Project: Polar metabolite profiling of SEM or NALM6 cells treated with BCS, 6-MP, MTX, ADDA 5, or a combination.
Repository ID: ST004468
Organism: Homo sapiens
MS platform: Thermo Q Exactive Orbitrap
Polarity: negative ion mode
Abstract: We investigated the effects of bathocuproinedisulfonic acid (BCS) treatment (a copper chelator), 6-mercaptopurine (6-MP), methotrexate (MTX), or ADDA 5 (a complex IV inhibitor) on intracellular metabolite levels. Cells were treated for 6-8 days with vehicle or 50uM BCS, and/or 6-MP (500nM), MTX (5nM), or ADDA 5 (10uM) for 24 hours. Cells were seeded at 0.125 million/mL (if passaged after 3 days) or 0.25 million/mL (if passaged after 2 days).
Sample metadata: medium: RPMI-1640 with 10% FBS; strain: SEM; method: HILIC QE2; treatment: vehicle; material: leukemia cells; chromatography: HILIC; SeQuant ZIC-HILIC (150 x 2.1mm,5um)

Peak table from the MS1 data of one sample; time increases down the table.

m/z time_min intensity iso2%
504.082 9.27 3.9e5 -
354.996 9.27 3.8e5 -
112.990 9.29 1.7e6 -
229.977 9.29 1.3e6 -
157.015 9.29 1.3e6 -
170.011 9.29 1.1e6 -
139.005 9.29 6.4e5 -
359.061 9.29 4.2e5 -
161.010 9.31 7.9e5 -
375.003 9.34 1.5e6 2
131.036 9.34 1.3e6 -
234.992 9.34 7.6e5 -
130.024 9.34 6.7e5 -
535.076 9.34 4.7e5 -
309.047 9.34 3.7e5 -
565.037 9.34 3.5e5 -
374.054 9.36 4.2e5 -
423.079 9.36 1.6e5 -
348.058 9.36 6.6e5 -
393.014 9.36 5.6e5 -
472.056 9.36 5.3e5 -
503.080 9.36 4.9e5 -
445.091 9.36 4.4e5 -
549.059 9.36 4.3e5 -
229.036 9.36 4.2e5 -
240.063 9.36 3.8e5 -
405.068 9.36 3.4e5 -
459.088 9.38 1.9e5 -
86.001 9.39 1.7e6 -
176.091 9.39 8.5e5 -
575.969 9.39 3.1e5 -
496.095 9.39 3.0e5 -
444.095 9.39 2.8e5 -
175.006 9.41 2.0e6 -
362.110 9.41 4.9e5 -
534.958 9.41 4.1e5 -
460.076 9.41 3.4e5 -
407.084 9.41 2.8e5 -
135.058 9.44 1.6e6 -
131.048 9.44 1.0e6 -
